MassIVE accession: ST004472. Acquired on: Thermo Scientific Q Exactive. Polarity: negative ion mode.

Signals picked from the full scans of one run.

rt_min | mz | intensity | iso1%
9.73 | 448.196 | 7.0e4 | -
9.73 | 414.246 | 7.0e4 | -
9.73 | 166.064 | 6.8e4 | -
9.73 | 131.035 | 6.4e4 | -
9.73 | 157.077 | 6.3e4 | -
9.73 | 341.122 | 6.1e4 | -
9.75 | 359.150 | 4.1e5 | -
9.75 | 130.102 | 3.6e5 | 17
9.75 | 130.070 | 3.6e5 | -
9.75 | 283.264 | 3.3e5 | 21
9.75 | 115.076 | 2.6e5 | -
9.75 | 130.068 | 2.2e5 | -
9.75 | 214.833 | 2.2e5 | -
9.75 | 430.223 | 1.7e5 | -
9.75 | 169.833 | 1.6e5 | -
9.75 | 130.060 | 1.5e5 | -
9.75 | 130.111 | 1.5e5 | -
9.75 | 130.117 | 1.4e5 | -
9.75 | 221.154 | 1.2e5 | -
9.75 | 214.069 | 1.2e5 | -
9.75 | 365.167 | 1.1e5 | -
9.75 | 130.181 | 1.1e5 | -
9.75 | 151.040 | 1.1e5 | -
9.75 | 222.021 | 1.0e5 | -
9.75 | 379.118 | 8.4e4 | -
9.75 | 158.126 | 7.7e4 | -
9.75 | 264.032 | 7.4e4 | -
9.75 | 138.987 | 6.5e4 | -
9.75 | 130.957 | 6.4e4 | -
9.75 | 130.124 | 5.8e4 | -
9.75 | 441.153 | 5.5e4 | -
9.75 | 130.022 | 4.7e4 | -
9.77 | 212.835 | 2.4e5 | -
9.77 | 306.049 | 2.2e5 | -
9.77 | 223.798 | 1.7e5 | -
9.77 | 225.795 | 1.4e5 | -
9.77 | 136.862 | 1.2e5 | -
9.77 | 191.034 | 1.1e5 | -
9.77 | 130.246 | 7.3e4 | -
9.77 | 436.240 | 7.2e4 | -
9.77 | 175.001 | 6.9e4 | -
9.77 | 228.038 | 6.4e4 | -
9.77 | 399.142 | 5.9e4 | -
9.77 | 241.217 | 5.5e4 | -
9.77 | 163.040 | 5.4e4 | -
9.77 | 145.050 | 4.8e4 | -
9.80 | 294.179 | 3.4e5 | -
9.80 | 121.944 | 2.2e5 | -
9.80 | 252.083 | 1.2e5 | -
9.80 | 121.014 | 9.8e4 | -
9.80 | 216.830 | 8.0e4 | -
9.80 | 144.066 | 6.2e4 | -
9.80 | 156.965 | 6.0e4 | -
9.80 | 99.020 | 5.4e4 | -
9.80 | 135.894 | 4.9e4 | -
9.80 | 145.098 | 4.6e4 | -
9.80 | 384.115 | 4.3e4 | -
9.82 | 157.087 | 1.1e5 | -
9.82 | 149.944 | 1.1e5 | -
9.82 | 209.949 | 4.4e4 | -
9.84 | 221.093 | 2.9e5 | 16
9.84 | 95.980 | 1.2e5 | -
9.84 | 189.953 | 6.1e4 | -
9.84 | 162.019 | 5.2e4 | -
9.87 | 140.963 | 8.9e4 | -
9.87 | 222.936 | 4.4e4 | -
9.87 | 183.102 | 4.2e4 | -
9.89 | 141.070 | 8.7e4 | -
9.89 | 156.005 | 4.8e4 | -
9.91 | 112.985 | 1.4e5 | -
9.94 | 117.056 | 8.8e4 | -
9.94 | 122.025 | 7.3e4 | -
9.96 | 139.015 | 1.0e5 | -
9.96 | 127.040 | 4.8e4 | -
9.98 | 135.971 | 2.9e5 | -
9.98 | 190.026 | 8.1e4 | -
9.98 | 190.121 | 5.4e4 | -
10.01 | 141.070 | 9.6e4 | -
10.01 | 123.989 | 8.2e4 | -
10.01 | 193.911 | 5.4e4 | -
10.01 | 217.105 | 4.9e4 | -
10.01 | 159.066 | 4.7e4 | -
10.03 | 158.939 | 9.3e4 | -
10.03 | 139.087 | 6.1e4 | -
10.03 | 213.015 | 4.4e4 | -
10.06 | 196.025 | 1.5e5 | -
10.06 | 221.104 | 6.5e4 | -
10.06 | 236.992 | 5.6e4 | -
10.06 | 278.000 | 4.3e4 | -
10.08 | 172.958 | 4.4e5 | -
10.08 | 154.947 | 2.5e5 | -
10.08 | 235.072 | 1.9e5 | -
10.08 | 192.958 | 1.4e5 | -
10.08 | 85.999 | 9.9e4 | -
10.08 | 174.056 | 9.0e4 | -
10.08 | 118.030 | 8.7e4 | -
10.08 | 256.995 | 7.4e4 | -
10.08 | 130.051 | 7.3e4 | -
10.08 | 198.954 | 4.6e4 | -
10.08 | 158.101 | 4.1e4 | -
10.10 | 196.994 | 1.8e5 | -
10.10 | 219.077 | 1.4e5 | -
10.10 | 132.982 | 1.2e5 | -
10.10 | 129.092 | 1.1e5 | -
10.10 | 140.963 | 1.0e5 | -
10.10 | 124.984 | 9.8e4 | -
10.10 | 299.006 | 9.7e4 | -
10.10 | 137.024 | 9.1e4 | -
10.10 | 176.981 | 8.4e4 | -
10.10 | 223.020 | 7.2e4 | -
10.10 | 190.051 | 7.1e4 | -
10.10 | 221.030 | 6.2e4 | -
10.10 | 189.954 | 5.2e4 | -
10.10 | 216.901 | 4.8e4 | -
10.10 | 194.955 | 4.4e4 | -
10.13 | 95.025 | 2.4e5 | -
10.13 | 200.023 | 1.1e5 | -
10.13 | 215.015 | 7.7e4 | -
10.13 | 165.022 | 6.2e4 | -
10.13 | 123.020 | 4.6e4 | -
10.13 | 155.071 | 4.2e4 | -
10.15 | 117.019 | 2.8e5 | -
10.15 | 149.024 | 1.3e5 | -
10.15 | 87.020 | 1.2e5 | -
10.15 | 328.069 | 8.7e4 | -
10.15 | 84.009 | 5.5e4 | -
10.15 | 180.037 | 4.8e4 | -
10.15 | 216.051 | 4.2e4 | -
10.17 | 168.066 | 4.1e5 | 11
10.17 | 74.024 | 1.6e5 | -
10.17 | 130.070 | 1.4e5 | -
10.17 | 254.143 | 9.8e4 | -
10.17 | 150.002 | 7.5e4 | -
10.17 | 164.035 | 6.3e4 | -
10.17 | 105.979 | 6.1e4 | -
10.17 | 219.977 | 4.4e4 | -
10.20 | 131.043 | 4.1e5 | -
10.20 | 130.070 | 3.9e5 | -
10.20 | 130.113 | 1.2e5 | -
10.20 | 226.120 | 9.9e4 | -
10.20 | 161.035 | 9.7e4 | -
10.20 | 355.093 | 9.0e4 | -
10.20 | 370.080 | 8.4e4 | -
10.20 | 130.107 | 8.3e4 | -
10.20 | 100.004 | 7.4e4 | -
10.20 | 129.992 | 6.3e4 | -
10.20 | 138.860 | 5.7e4 | -
10.20 | 240.996 | 5.5e4 | -
10.20 | 167.071 | 5.4e4 | -
10.20 | 124.052 | 5.2e4 | -
10.20 | 251.161 | 4.5e4 | -
10.22 | 272.099 | 4.6e5 | 15
10.22 | 130.103 | 4.0e5 | -
10.22 | 204.055 | 2.5e5 | -
10.22 | 130.071 | 2.0e5 | -
10.22 | 215.065 | 1.9e5 | -
10.22 | 338.164 | 1.6e5 | -
10.22 | 130.114 | 1.6e5 | -
10.22 | 130.111 | 1.2e5 | -
10.22 | 88.004 | 1.1e5 | -
10.22 | 130.055 | 1.1e5 | -
10.22 | 314.155 | 1.0e5 | -
10.22 | 264.032 | 1.0e5 | -
10.22 | 130.246 | 9.2e4 | -
10.22 | 512.226 | 8.5e4 | -
10.22 | 254.075 | 8.0e4 | -
10.22 | 251.111 | 6.6e4 | -
10.22 | 129.893 | 6.5e4 | -
10.22 | 270.082 | 5.5e4 | -
10.22 | 125.097 | 4.5e4 | -
10.24 | 233.056 | 1.9e5 | -
10.24 | 236.105 | 1.7e5 | -
10.24 | 228.064 | 1.3e5 | -
10.24 | 190.042 | 1.0e5 | -
10.24 | 399.142 | 1.0e5 | -
10.24 | 308.045 | 6.7e4 | -
10.24 | 448.196 | 6.4e4 | -
10.24 | 134.024 | 6.4e4 | -
10.27 | 131.138 | 4.6e5 | -
10.27 | 136.863 | 4.3e5 | -
10.27 | 343.172 | 3.6e5 | 18
10.27 | 317.139 | 3.2e5 | 21
10.27 | 336.148 | 3.1e5 | -
10.27 | 430.223 | 2.8e5 | 27
10.27 | 146.908 | 2.8e5 | -
10.27 | 170.080 | 2.7e5 | -
10.27 | 219.020 | 2.5e5 | -
10.27 | 167.836 | 2.4e5 | -
10.27 | 155.874 | 2.2e5 | -
10.27 | 286.088 | 2.2e5 | 10
10.27 | 77.015 | 2.1e5 | -
10.27 | 306.049 | 2.0e5 | -
10.27 | 414.246 | 1.8e5 | -
10.27 | 224.803 | 1.6e5 | -
10.27 | 120.016 | 1.4e5 | -
10.27 | 221.018 | 1.4e5 | -
10.27 | 214.069 | 1.4e5 | -
10.27 | 365.166 | 1.2e5 | -
10.27 | 299.138 | 1.1e5 | -
10.27 | 222.021 | 9.9e4 | -
